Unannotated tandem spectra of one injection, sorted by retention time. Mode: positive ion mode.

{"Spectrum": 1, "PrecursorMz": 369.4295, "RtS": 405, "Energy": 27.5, "mz": [369.4292, 327.0786, 324.3265, 232.9083, 164.9209, 107.9674, 95.0861, 90.9773, 80.9486, 57.0707], "rel": [1000, 554, 20, 49, 114, 36, 17, 23, 37, 17]}

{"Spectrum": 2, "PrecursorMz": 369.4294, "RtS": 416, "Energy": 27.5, "mz": [369.4292, 328.0822, 327.0787, 232.9082, 164.9209, 107.9672, 95.0861, 90.9773, 80.9486, 66.0940], "rel": [1000, 25, 709, 44, 147, 38, 30, 31, 62, 30]}

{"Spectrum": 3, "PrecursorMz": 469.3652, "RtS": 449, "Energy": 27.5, "mz": [469.3662, 329.1728, 189.0161, 171.0056, 89.0603, 65.9664], "rel": [1000, 721, 155, 185, 42, 80]}

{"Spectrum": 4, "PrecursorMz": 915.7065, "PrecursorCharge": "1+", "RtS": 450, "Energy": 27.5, "mz": [469.3663, 469.3302, 329.1729], "rel": [415, 1000, 39]}

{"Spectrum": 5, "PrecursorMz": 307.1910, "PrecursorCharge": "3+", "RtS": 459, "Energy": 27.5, "mz": [307.1882, 209.0813, 191.0706, 180.8942, 167.0343, 164.9209, 149.0237, 85.1019, 71.0864, 66.3365], "rel": [39, 237, 165, 30, 127, 654, 1000, 81, 70, 36]}

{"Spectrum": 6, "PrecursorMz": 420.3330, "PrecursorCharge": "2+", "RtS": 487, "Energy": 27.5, "mz": [195.1231, 191.1797, 151.0970, 135.1172, 133.0863, 107.0862, 95.0862, 89.0604, 80.9486, 71.0863], "rel": [1000, 420, 229, 987, 340, 236, 304, 416, 243, 344]}

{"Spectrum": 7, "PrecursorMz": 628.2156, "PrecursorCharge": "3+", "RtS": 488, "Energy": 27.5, "mz": [593.5152, 575.5043, 361.0265, 357.0678, 356.0709, 355.0706, 313.2743, 301.0592, 299.0625, 223.0642], "rel": [335, 276, 340, 1000, 460, 787, 742, 302, 372, 463]}

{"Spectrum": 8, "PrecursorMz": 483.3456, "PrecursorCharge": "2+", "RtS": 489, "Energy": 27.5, "mz": [483.3454, 357.1479, 329.1732, 177.1123, 149.1175, 135.1171, 133.0863, 89.0603, 85.1018, 80.9485], "rel": [1000, 75, 41, 41, 24, 62, 132, 138, 21, 21]}

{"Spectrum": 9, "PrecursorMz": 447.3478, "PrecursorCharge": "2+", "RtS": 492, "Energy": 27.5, "mz": [447.3430, 226.9518, 209.0813, 167.0341, 165.0914, 158.9644, 149.0236, 90.9773, 85.1019, 71.0864], "rel": [578, 175, 222, 193, 277, 245, 1000, 265, 856, 924]}

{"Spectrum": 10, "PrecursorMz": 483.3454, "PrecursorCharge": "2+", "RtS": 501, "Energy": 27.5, "mz": [483.3448, 357.1473, 284.1787, 177.1126, 149.1176, 135.1172, 133.0863, 125.0965, 96.9635, 89.0603], "rel": [1000, 269, 70, 118, 79, 173, 413, 72, 69, 368]}

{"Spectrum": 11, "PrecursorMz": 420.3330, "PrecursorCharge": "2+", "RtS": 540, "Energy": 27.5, "mz": [216.9228, 195.1230, 191.1798, 135.1172, 95.0861, 90.9773, 89.0604, 80.9485, 71.0863, 66.1535], "rel": [236, 768, 387, 1000, 211, 214, 372, 290, 277, 274]}

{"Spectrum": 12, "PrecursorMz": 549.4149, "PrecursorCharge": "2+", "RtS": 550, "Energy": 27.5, "mz": [549.4139, 405.2982, 383.3164, 377.2670, 355.2850, 155.1434, 133.0863, 95.0861, 89.0604, 81.0706], "rel": [1000, 180, 271, 332, 479, 142, 102, 105, 100, 103]}

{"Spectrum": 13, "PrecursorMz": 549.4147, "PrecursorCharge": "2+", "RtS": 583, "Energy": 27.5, "mz": [549.4138, 405.2982, 383.3162, 377.2668, 355.2850, 155.1433, 133.0863, 95.0862, 89.0604, 81.0707], "rel": [1000, 113, 194, 278, 391, 102, 168, 166, 200, 125]}

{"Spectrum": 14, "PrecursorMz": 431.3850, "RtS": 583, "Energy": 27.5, "mz": [431.3850, 371.1634, 226.9519, 206.1263, 205.1228, 166.0947, 165.0919, 164.0836, 158.9644, 90.9773], "rel": [1000, 78, 335, 54, 102, 383, 576, 306, 849, 839]}

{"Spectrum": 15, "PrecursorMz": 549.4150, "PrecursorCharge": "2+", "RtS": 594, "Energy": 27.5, "mz": [549.4142, 383.3163, 377.2669, 355.2848, 133.0864, 109.1017, 95.0863, 89.0604, 85.1018, 81.0706], "rel": [1000, 180, 329, 449, 279, 166, 204, 257, 148, 170]}

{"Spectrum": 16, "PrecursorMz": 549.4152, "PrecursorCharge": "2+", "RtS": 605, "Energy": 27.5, "mz": [549.4142, 405.2986, 383.3165, 377.2670, 355.2853, 133.0864, 95.0862, 89.0604, 83.0863, 81.0707], "rel": [1000, 174, 279, 357, 348, 256, 250, 302, 179, 212]}

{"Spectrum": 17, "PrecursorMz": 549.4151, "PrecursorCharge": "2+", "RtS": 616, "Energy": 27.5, "mz": [549.4143, 383.3165, 377.2668, 355.2850, 133.0863, 95.0862, 89.0604, 85.1020, 83.0863, 81.0707], "rel": [1000, 256, 284, 377, 229, 248, 245, 165, 135, 228]}

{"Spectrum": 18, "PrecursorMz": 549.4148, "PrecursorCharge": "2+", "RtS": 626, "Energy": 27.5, "mz": [549.4135, 405.2978, 383.3162, 377.2667, 355.2847, 133.0863, 109.1017, 95.0861, 89.0603, 81.0706], "rel": [1000, 156, 260, 269, 406, 196, 155, 198, 213, 193]}

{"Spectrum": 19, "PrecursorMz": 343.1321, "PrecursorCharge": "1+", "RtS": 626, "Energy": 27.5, "mz": [343.1321, 240.2327, 164.9208, 96.9654, 96.9620, 95.0861, 90.9773, 81.0706, 80.9486, 71.0863], "rel": [876, 1000, 35, 76, 55, 39, 122, 31, 265, 35]}

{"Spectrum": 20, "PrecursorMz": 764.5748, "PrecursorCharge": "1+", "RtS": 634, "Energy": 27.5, "mz": [102.1283, 74.0972], "rel": [1000, 20]}

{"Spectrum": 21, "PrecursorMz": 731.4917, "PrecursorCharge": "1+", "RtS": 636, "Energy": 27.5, "mz": [495.2676, 69.0456, 66.0931], "rel": [20, 1000, 20]}

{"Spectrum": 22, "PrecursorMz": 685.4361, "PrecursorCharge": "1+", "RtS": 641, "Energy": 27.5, "mz": [685.5601, 685.5353, 685.4375, 685.3396, 685.3149], "rel": [7, 5, 1000, 5, 7]}

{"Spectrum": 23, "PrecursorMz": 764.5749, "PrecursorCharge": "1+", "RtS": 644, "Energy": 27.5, "mz": [102.1283, 74.0972], "rel": [1000, 21]}

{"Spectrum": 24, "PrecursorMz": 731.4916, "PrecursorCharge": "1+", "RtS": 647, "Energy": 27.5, "mz": [495.2670, 96.9628, 69.0456], "rel": [21, 28, 1000]}

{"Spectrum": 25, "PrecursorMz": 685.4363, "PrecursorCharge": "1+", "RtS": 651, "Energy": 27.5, "mz": [685.4376, 65.8867], "rel": [1000, 6]}

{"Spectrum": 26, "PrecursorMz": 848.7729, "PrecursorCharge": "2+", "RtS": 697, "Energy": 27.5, "mz": [603.5358, 577.5202, 575.5046, 549.4891, 415.1284, 359.0291, 355.0706, 299.0623, 285.0103, 265.2531], "rel": [214, 453, 694, 1000, 131, 301, 514, 246, 179, 123]}

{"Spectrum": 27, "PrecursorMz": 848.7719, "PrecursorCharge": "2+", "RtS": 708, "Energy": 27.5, "mz": [603.5359, 577.5204, 575.5048, 551.5045, 549.4891, 355.0705, 265.2532, 135.1172, 123.1173, 121.1017], "rel": [217, 416, 684, 97, 1000, 99, 117, 79, 68, 67]}

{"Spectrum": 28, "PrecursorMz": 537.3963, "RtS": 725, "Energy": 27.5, "mz": [537.3961, 310.3111, 299.3062, 282.2797, 281.2956, 254.2483], "rel": [260, 25, 243, 1000, 235, 22]}

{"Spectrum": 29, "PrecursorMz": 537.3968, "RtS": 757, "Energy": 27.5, "mz": [537.3963, 343.1324, 299.3064, 282.2798, 281.2957, 96.9636, 95.0863, 81.0706, 71.0863, 57.0707], "rel": [646, 33, 261, 1000, 267, 81, 41, 41, 33, 35]}

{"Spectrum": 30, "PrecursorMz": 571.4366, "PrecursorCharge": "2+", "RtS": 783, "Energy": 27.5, "mz": [513.0950, 177.1128, 164.9211, 149.1177, 134.0897, 133.0864, 96.9644, 89.0604, 87.0448, 85.1019], "rel": [127, 293, 237, 218, 136, 943, 155, 1000, 98, 115]}

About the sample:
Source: Homo sapiens
Acquired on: Thermo Q Exactive Orbitrap
Extract: hexane phase (neutral lipids)
Clinical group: healthy
Material: adipose tissue
Run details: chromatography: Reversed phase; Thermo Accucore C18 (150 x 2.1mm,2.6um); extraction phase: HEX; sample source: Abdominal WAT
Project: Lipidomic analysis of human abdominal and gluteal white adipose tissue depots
